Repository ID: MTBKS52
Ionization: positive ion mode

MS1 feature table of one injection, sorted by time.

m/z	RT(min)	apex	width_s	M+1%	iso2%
137.974	19.04	3.0e0	5	-	-
154.957	19.06	1.3e1	5	-	-
188.921	19.06	4.1e0	6	-	-
426.797	19.06	2.0e0	4	-	-
113.965	19.09	3.2e1	3	-	-
145.931	19.09	2.7e1	5	-	-
135.949	19.09	5.3e1	3	-	-
107.090	19.09	2.0e0	5	-	-
161.007	19.10	6.1e0	6	-	-
222.974	19.12	2.0e0	3	-	-
193.933	19.13	1.9e1	5	-	-
137.056	19.13	3.0e0	5	-	-
567.707	19.13	2.0e0	6	-	-
143.961	19.14	4.0e1	3	-	-
142.967	19.14	2.6e1	6	-	-
157.035	19.14	1.1e1	6	-	-
149.956	19.14	8.1e0	5	-	-
221.036	19.14	5.0e0	5	-	-
101.044	19.15	1.0e1	5	-	-
128.039	19.15	7.1e0	4	-	-
117.937	19.16	2.5e1	5	-	-
175.035	19.16	5.1e0	5	-	-
155.009	19.17	4.1e0	3	-	-
137.056	19.17	3.0e0	5	-	-
128.956	19.18	2.7e1	10	-	-
304.900	19.18	9.0e0	4	-	-
111.977	19.18	3.0e0	3	-	-
140.963	19.19	7.1e0	5	-	-
102.018	19.19	5.3e0	5	-	-
163.941	19.19	2.6e1	7	-	-
111.036	19.19	2.5e1	11	-	-
582.690	19.19	2.0e0	3	-	-
129.045	19.20	1.0e1	3	-	-
118.946	19.22	6.0e1	12	-	-
135.947	19.22	4.5e1	5	-	-
182.978	19.23	2.5e1	3	-	-
169.974	19.24	3.0e0	5	-	-
747.616	19.24	3.0e0	4	-	-
191.945	19.25	7.8e0	8	-	-
117.937	19.25	2.5e1	3	-	-
154.963	19.26	1.4e1	5	-	-
153.953	19.26	9.1e0	6	-	-
144.934	19.27	4.3e0	5	-	-
126.972	19.27	3.8e0	5	-	-
129.040	19.29	1.1e1	4	-	-
157.999	19.29	6.2e0	4	-	-
193.927	19.30	2.4e1	8	-	-
143.963	19.32	4.1e1	3	-	-
139.967	19.33	3.0e1	5	-	-
201.012	19.33	7.1e0	5	-	-
115.958	19.33	3.0e0	3	-	-
277.865	19.33	3.0e0	5	-	-
129.951	19.34	4.1e0	5	-	-
622.702	19.34	2.0e0	5	-	-
135.951	19.36	6.6e1	4	-	-
143.966	19.36	3.5e1	4	-	-
140.960	19.36	5.1e0	3	-	-
107.956	19.37	2.0e1	5	-	-
142.963	19.38	2.6e1	10	-	-
102.101	19.39	5.1e0	5	-	-
136.977	19.39	5.1e0	3	-	-
111.978	19.39	5.0e0	3	-	-
472.800	19.40	5.1e0	3	-	-
133.952	19.42	5.1e0	4	-	-
124.954	19.42	3.0e0	2	-	-
195.943	19.44	4.1e0	4	-	-
414.721	19.45	7.1e0	7	-	-
193.925	19.46	1.6e1	3	-	-
114.988	19.47	7.1e0	4	-	-
